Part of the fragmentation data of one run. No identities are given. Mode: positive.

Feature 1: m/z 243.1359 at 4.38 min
107.043;11.9
185.128;10.3
191.177;8.1
205.913;9.2
223.875;7.3
226.219;6.2
243.140;100.0

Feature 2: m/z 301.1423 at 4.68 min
157.118;9.9
163.111;11.6
180.870;8.2
196.853;10.4
217.881;13.3
232.869;9.3
242.857;9.0
245.081;8.2
247.260;8.2
301.146;100.0

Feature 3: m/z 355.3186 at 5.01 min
77.003;15.7
93.035;11.1
131.086;16.2
147.086;14.9
149.097;12.7
199.175;17.0
313.295;29.6
331.302;100.0
332.308;27.6
349.315;11.1

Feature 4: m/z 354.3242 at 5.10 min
113.080;12.0
167.183;12.0
185.015;12.6
203.060;15.3
313.295;54.2
314.296;14.4
331.308;100.0
332.320;24.5
352.264;17.4
354.323;59.9

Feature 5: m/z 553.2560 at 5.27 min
80.945;10.4
320.207;11.4
371.108;13.0
461.878;14.7
486.112;10.7
492.216;10.7
530.326;13.4
537.399;11.0
550.625;75.6
553.257;100.0

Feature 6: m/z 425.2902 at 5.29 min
186.108;12.2
186.942;10.9
277.124;6.8
277.217;7.8
284.813;13.6
296.796;7.1
356.772;8.5
377.928;6.8
423.224;9.9
425.292;100.0

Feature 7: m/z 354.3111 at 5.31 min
75.025;17.7
77.005;24.9
111.118;23.5
127.144;14.4
313.297;41.2
314.266;16.0
331.306;100.0
332.307;33.4
337.312;20.2
351.838;14.9

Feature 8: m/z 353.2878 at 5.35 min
75.025;25.7
107.052;10.4
117.071;16.2
131.090;23.1
148.088;10.7
306.373;17.1
313.296;79.5
329.282;10.7
331.308;100.0
353.289;14.5

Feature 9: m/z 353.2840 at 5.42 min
75.025;11.9
131.087;15.0
149.101;12.1
199.032;11.4
209.095;13.1
313.297;16.4
331.174;20.0
331.307;91.0
332.304;13.8
353.285;100.0

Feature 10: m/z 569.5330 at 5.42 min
126.001;1.4
310.184;1.6
317.255;3.5
401.145;1.3
454.186;1.3
551.527;5.7
552.522;2.5
553.521;1.2
567.397;1.4
569.534;100.0

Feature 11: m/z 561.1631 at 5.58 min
162.136;19.8
283.188;34.4
296.893;41.0
339.252;100.0
340.250;29.7
341.301;21.2
517.216;25.5
559.387;32.5
559.477;32.5
559.514;21.7

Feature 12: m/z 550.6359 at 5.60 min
153.126;11.6
170.919;11.6
226.187;10.4
298.228;11.0
298.348;12.7
330.936;11.9
353.264;10.4
402.773;11.6
531.447;11.6
550.630;100.0

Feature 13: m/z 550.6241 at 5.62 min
137.135;13.7
174.112;9.3
215.923;9.5
251.007;10.2
296.336;9.5
444.176;15.1
509.784;9.5
533.455;11.3
547.435;10.0
550.628;100.0

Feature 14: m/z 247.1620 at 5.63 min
124.086;100.0
125.089;18.5
148.081;13.3
165.965;4.6
184.885;16.6
204.866;8.2
217.877;6.5
240.872;7.6

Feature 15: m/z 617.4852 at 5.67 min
245.941;12.4
284.807;11.1
290.927;13.1
300.838;12.1
398.978;13.1
476.000;13.7
539.991;13.1
615.447;100.0
615.596;17.0
617.480;90.5

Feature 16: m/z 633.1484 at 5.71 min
85.100;7.5
208.032;11.5
283.059;9.6
284.811;7.0
299.148;6.8
357.069;11.2
359.060;6.7
371.099;7.3
372.113;12.1
633.152;100.0

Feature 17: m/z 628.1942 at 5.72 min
223.064;74.2
281.052;36.7
299.062;42.3
355.070;100.0
356.073;27.3
357.074;29.2
359.019;37.5
371.096;48.3
373.097;58.4
429.087;46.1

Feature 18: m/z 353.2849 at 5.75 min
77.006;51.3
149.102;44.2
181.050;12.8
295.280;14.7
309.166;14.7
331.306;100.0
349.300;23.1
351.118;21.2
351.211;22.4
351.260;19.2

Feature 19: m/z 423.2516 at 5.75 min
341.199;100.0
342.199;25.4
359.213;76.2
361.210;55.4
377.216;60.4
382.204;28.3
395.232;51.1
397.233;28.6
400.234;24.1
402.233;19.8

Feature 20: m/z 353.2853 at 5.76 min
95.016;5.6
145.103;7.4
200.859;5.9
313.292;3.8
324.107;5.0
331.308;18.8
335.101;3.9
350.982;4.2
351.246;6.0
353.281;100.0

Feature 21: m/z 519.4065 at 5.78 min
121.101;7.7
189.164;9.3
239.160;55.6
240.166;31.3
303.238;8.8
459.244;10.6
476.424;7.9
502.401;7.7
517.383;37.1
519.407;100.0

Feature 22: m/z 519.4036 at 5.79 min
190.908;9.0
239.164;61.2
240.149;12.8
303.230;10.3
377.263;9.6
404.826;9.2
503.405;10.5
517.369;13.9
517.445;9.8
519.406;100.0

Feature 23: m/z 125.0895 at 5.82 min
83.058;23.7
116.973;17.2
117.942;15.7
125.087;100.0

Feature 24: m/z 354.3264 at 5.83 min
78.009;10.1
85.092;11.2
95.016;11.2
113.076;19.7
121.065;15.9
127.147;10.1
163.905;10.4
313.298;15.6
331.302;100.0
332.301;16.7

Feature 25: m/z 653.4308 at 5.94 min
80.949;15.6
299.248;13.0
372.176;15.0
373.188;19.2
391.195;100.0
392.215;23.8
393.144;14.7
393.198;15.3
651.421;15.3
653.428;28.3

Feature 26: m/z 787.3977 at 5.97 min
184.073;100.0
185.081;9.1
284.810;11.0
617.472;9.6
619.499;39.6
620.496;13.4
690.034;6.3
783.574;9.4
784.588;15.8
785.600;5.4

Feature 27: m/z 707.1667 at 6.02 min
281.051;6.4
299.085;6.6
341.038;8.4
357.074;9.9
371.100;12.0
429.021;5.1
445.132;6.2
493.760;5.8
705.203;5.1
707.167;100.0

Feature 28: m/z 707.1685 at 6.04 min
149.046;3.7
357.081;4.0
371.101;8.2
372.105;7.6
373.104;6.4
430.093;5.1
445.117;3.6
449.122;3.1
630.222;2.9
707.167;100.0

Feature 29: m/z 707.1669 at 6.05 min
182.897;4.0
371.105;4.1
373.088;3.8
401.804;5.1
433.087;3.8
445.120;4.5
447.112;4.0
461.749;4.2
478.733;5.6
707.167;100.0

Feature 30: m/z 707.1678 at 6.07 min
149.049;5.9
223.063;11.2
224.064;5.5
357.065;9.2
372.088;5.9
412.754;6.7
432.085;5.7
446.812;5.8
500.847;4.6
707.168;100.0

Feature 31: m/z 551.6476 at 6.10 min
179.177;72.2
201.013;57.4
221.070;65.6
280.263;65.6
283.294;73.8
298.346;72.2
313.294;64.0
548.615;100.0
549.360;64.0
549.434;67.2

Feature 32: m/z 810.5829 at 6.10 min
166.061;5.6
184.074;100.0
190.905;6.2
284.813;9.3
308.816;7.4
340.164;6.6
358.813;6.7
398.736;8.7
648.560;9.6
808.596;11.7

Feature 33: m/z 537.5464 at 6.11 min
271.274;6.9
281.298;45.6
281.911;6.2
282.281;100.0
283.283;23.6
284.283;13.0
299.265;6.2
299.306;81.1
300.310;15.1
489.812;5.2

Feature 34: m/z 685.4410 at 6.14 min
111.116;11.2
191.899;15.0
262.157;10.5
284.813;13.4
359.824;10.9
391.765;11.2
546.639;10.9
569.622;14.7
608.371;10.9
685.438;100.0

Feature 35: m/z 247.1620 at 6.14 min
124.087;100.0
125.086;9.2
148.086;7.4
148.984;4.5
165.121;5.3
179.056;4.0
181.980;5.3

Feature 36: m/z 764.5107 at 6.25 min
101.070;100.0
184.074;39.2
190.903;21.3
216.927;11.5
316.794;14.0
351.170;12.1
386.988;13.1
501.015;10.8
599.060;11.8
761.581;22.9

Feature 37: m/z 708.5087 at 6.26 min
446.704;16.8
495.264;20.8
496.267;19.9
551.330;29.8
552.337;17.7
607.391;41.3
663.447;100.0
664.461;38.8
665.466;23.9
708.512;41.3

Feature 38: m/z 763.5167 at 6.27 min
80.946;9.6
101.071;100.0
184.072;60.5
359.747;8.3
384.271;8.8
552.801;8.6
664.488;8.8
759.583;15.7
760.601;10.0
761.607;23.5

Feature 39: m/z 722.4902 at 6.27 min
607.395;5.3
663.453;13.7
664.463;9.8
685.434;100.0
686.439;42.2

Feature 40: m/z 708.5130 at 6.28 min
327.087;12.3
412.989;13.4
495.266;46.3
551.328;31.4
552.330;18.1
607.396;75.6
608.407;15.4
663.447;96.9
664.463;27.2
708.514;100.0

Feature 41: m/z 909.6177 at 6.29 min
107.985;5.1
124.088;31.7
247.169;100.0
248.174;22.3
437.662;5.4
614.816;5.2
649.530;6.9
740.259;5.4
775.011;5.4
865.325;7.0

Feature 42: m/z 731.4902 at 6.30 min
226.958;6.3
235.910;6.1
268.819;7.1
284.835;8.1
383.193;7.1
530.384;6.9
663.446;6.9
686.443;68.4
687.440;100.0
688.447;19.7

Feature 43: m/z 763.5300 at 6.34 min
101.071;100.0
107.967;8.4
184.071;45.7
254.816;11.0
268.814;9.3
364.314;10.3
560.639;9.1
648.561;9.1
760.582;23.2
761.618;22.5

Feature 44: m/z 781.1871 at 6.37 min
115.082;16.2
124.085;18.8
184.074;67.9
223.067;14.6
270.125;13.0
300.060;13.3
356.066;17.5
357.066;21.4
520.143;13.6
781.198;100.0

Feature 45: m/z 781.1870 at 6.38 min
184.077;7.7
223.068;4.7
357.073;4.8
371.103;7.4
372.109;5.0
374.097;4.2
445.121;5.3
446.115;4.3
447.119;9.8
781.190;100.0

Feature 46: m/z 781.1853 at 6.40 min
184.073;25.8
223.057;5.5
297.086;7.5
301.058;6.1
355.075;5.7
356.061;7.2
357.070;12.0
371.109;6.7
373.105;5.6
781.191;100.0

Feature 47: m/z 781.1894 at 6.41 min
158.963;8.0
184.076;14.4
281.053;9.1
355.072;7.4
357.065;14.7
371.096;17.3
431.089;9.6
445.118;8.8
607.396;9.0
781.186;100.0

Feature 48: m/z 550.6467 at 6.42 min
119.083;73.7
153.027;80.7
190.910;87.7
284.823;54.4
382.296;63.2
384.830;59.7
410.774;64.9
514.292;75.4
547.489;100.0
548.478;57.9

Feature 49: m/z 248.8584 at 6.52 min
80.946;17.0
83.061;4.9
124.086;100.0
125.088;12.5
208.141;4.3
247.162;7.8

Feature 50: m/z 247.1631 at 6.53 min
124.086;100.0
125.087;12.1
185.885;5.3
247.166;13.5

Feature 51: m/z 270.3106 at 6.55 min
186.223;100.0
231.099;74.5
240.234;55.3
254.240;72.4

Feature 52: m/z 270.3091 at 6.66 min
124.088;66.0
148.089;88.0
186.220;62.0
242.254;60.0
254.257;100.0

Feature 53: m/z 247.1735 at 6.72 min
80.945;9.2
124.087;100.0
125.087;13.2
190.115;6.3
206.146;5.8

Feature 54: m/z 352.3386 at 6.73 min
87.068;16.0
90.971;13.9
101.072;13.9
143.125;17.7
213.075;12.6
283.248;15.6
311.316;18.7
329.324;100.0
330.329;34.0
352.340;43.2

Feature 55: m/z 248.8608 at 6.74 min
80.948;12.5
107.967;6.7
124.086;100.0
125.089;20.9
148.088;7.3
247.160;13.4
247.245;4.7

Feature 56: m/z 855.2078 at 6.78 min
223.064;12.5
285.008;10.2
299.060;7.8
355.070;13.6
356.077;21.8
371.098;27.3
372.098;11.6
373.094;10.2
447.110;12.6
855.200;100.0

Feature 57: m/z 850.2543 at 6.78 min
223.063;30.5
341.018;17.8
355.070;83.0
356.072;31.8
359.026;20.1
371.104;100.0
372.110;30.3
429.085;33.1
431.083;17.3
445.123;23.2

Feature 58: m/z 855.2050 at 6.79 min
223.065;10.9
297.074;9.0
299.059;10.1
355.070;12.2
356.067;20.1
371.097;28.3
372.100;14.3
430.086;9.2
445.117;10.0
855.205;100.0

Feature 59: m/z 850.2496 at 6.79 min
223.065;14.6
299.058;29.5
355.069;100.0
357.069;16.4
359.027;25.7
371.099;63.2
372.102;25.0
430.090;16.2
445.124;32.2
447.131;19.1

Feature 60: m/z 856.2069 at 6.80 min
190.900;10.2
355.087;15.5
356.072;20.5
361.022;11.7
371.092;17.4
430.104;10.4
447.133;10.6
548.634;10.6
799.682;9.1
856.207;100.0

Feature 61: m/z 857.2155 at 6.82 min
184.076;10.5
206.895;18.4
286.013;10.5
329.143;10.2
355.075;12.1
373.104;17.7
421.259;9.8
466.987;12.5
656.069;10.8
855.212;100.0

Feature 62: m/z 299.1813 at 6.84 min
158.962;11.9
184.894;8.7
243.037;10.9
257.112;9.0
282.277;5.4
283.266;9.0
299.180;100.0

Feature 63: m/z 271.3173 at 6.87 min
123.042;96.6
187.055;60.0
256.259;100.0

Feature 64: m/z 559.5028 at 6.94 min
169.083;55.9
218.919;100.0
226.948;52.9
286.014;55.9
312.777;50.0
316.958;54.4
333.847;50.0
344.921;60.3
496.933;48.5
500.382;52.9

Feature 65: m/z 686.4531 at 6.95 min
190.900;100.0
216.932;86.7
266.844;34.3
300.808;36.2
322.967;34.3
348.848;33.3
411.796;34.3
532.786;31.4
683.442;47.6
683.958;33.3

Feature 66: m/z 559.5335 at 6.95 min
107.967;69.8
123.942;60.4
158.961;92.5
175.031;71.7
190.907;73.6
258.887;64.1
260.863;67.9
337.896;83.0
353.276;83.0
557.498;100.0

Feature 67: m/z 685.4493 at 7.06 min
195.971;66.6
206.896;66.6
226.951;62.2
272.952;75.6
280.796;80.0
385.234;84.4
533.926;100.0
586.431;68.9
649.335;71.1
683.652;71.1

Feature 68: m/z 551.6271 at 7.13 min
172.977;7.1
216.224;7.4
218.920;9.4
256.828;7.8
284.815;8.5
296.292;6.7
298.271;10.7
298.351;23.8
381.327;7.1
551.634;100.0

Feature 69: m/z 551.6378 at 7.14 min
82.944;6.8
139.988;7.9
164.985;7.0
207.956;8.3
216.923;6.3
218.859;6.1
218.918;6.7
271.032;5.9
298.352;6.1
551.637;100.0

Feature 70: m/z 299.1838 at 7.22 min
90.975;6.0
184.893;5.8
185.890;3.4
190.899;4.7
299.182;100.0

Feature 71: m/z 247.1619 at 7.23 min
80.949;4.2
83.059;6.4
124.087;100.0
125.090;18.1
148.094;4.4
191.069;7.1
206.143;9.9

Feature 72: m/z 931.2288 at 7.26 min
356.080;10.8
371.101;12.8
432.756;10.0
493.230;10.8
626.065;9.5
693.774;11.3
696.736;11.0
929.225;100.0
929.543;12.5
931.222;56.6

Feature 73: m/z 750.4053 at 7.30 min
80.946;9.6
200.954;8.8
218.917;11.6
369.793;8.8
450.309;9.8
709.384;100.0
710.385;77.0
711.388;46.8
712.380;38.5
713.372;16.3

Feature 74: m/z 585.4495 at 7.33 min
80.947;28.2
84.060;9.0
197.989;10.2
284.815;13.9
294.930;8.6
347.806;9.5
392.866;8.3
529.368;8.6
582.280;13.0
585.449;100.0

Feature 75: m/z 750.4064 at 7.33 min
148.118;8.2
289.305;8.2
347.943;10.5
677.309;8.8
693.344;10.3
709.378;100.0
710.390;62.8
711.378;46.4
712.378;13.2
713.403;10.1

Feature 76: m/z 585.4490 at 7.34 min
80.946;24.5
82.945;8.7
226.951;8.7
250.854;13.5
266.853;8.7
279.097;10.1
415.017;9.6
447.143;8.9
583.254;9.1
585.447;100.0

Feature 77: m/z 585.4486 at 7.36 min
96.921;10.0
148.004;12.8
148.983;9.7
216.922;24.5
262.032;11.4
277.106;10.0
283.276;11.1
311.035;10.3
428.332;12.3
585.447;100.0

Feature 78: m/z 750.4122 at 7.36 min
191.140;8.6
471.149;9.0
693.353;9.8
694.337;9.8
695.348;11.2
709.298;7.9
709.379;100.0
710.385;43.3
711.379;36.0
712.371;19.2

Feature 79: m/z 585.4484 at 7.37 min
80.951;12.1
204.133;8.0
221.092;9.6
221.989;8.4
242.850;8.2
398.887;8.2
423.682;10.3
470.723;8.4
583.346;8.7
585.446;100.0

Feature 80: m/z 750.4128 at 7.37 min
90.976;5.8
216.925;6.9
226.949;14.0
693.349;9.5
695.352;8.7
709.383;100.0
710.387;37.1
711.266;8.2
711.380;49.3
712.384;29.5

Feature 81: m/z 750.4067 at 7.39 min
158.965;8.5
410.851;7.9
487.156;8.2
653.315;12.7
693.346;9.7
695.347;8.4
709.377;100.0
710.393;41.6
711.382;54.8
712.375;19.8

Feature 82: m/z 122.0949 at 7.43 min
121.086;10.4
122.097;100.0

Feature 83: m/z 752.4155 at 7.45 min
232.911;7.2
329.032;6.8
331.152;11.4
473.149;7.0
631.418;7.3
695.351;9.4
709.380;100.0
710.385;45.4
711.382;77.7
712.400;20.4

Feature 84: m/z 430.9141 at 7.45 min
90.976;74.9
156.985;16.7
197.122;9.4
226.952;100.0
228.955;10.0
276.284;16.1
300.234;9.0
310.166;9.4
321.244;10.0
403.213;10.4

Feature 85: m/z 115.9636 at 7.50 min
83.972;12.0
85.943;17.7
92.942;10.8
101.960;10.1
102.944;11.4
112.952;13.3
115.963;100.0

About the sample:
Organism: Homo sapiens
Mass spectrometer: maXis
Preparation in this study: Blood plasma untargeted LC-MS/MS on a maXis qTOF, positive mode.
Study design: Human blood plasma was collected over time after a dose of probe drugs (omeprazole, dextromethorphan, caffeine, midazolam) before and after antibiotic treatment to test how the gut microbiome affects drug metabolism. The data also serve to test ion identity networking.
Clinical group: before antibiotics
Time: 240 min after dosing
Method: LC-MS/MS positive mode maXis
Material: blood plasma
Treatment: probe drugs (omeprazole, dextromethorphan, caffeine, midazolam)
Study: INN - Drug Metabolism Blood
Keywords: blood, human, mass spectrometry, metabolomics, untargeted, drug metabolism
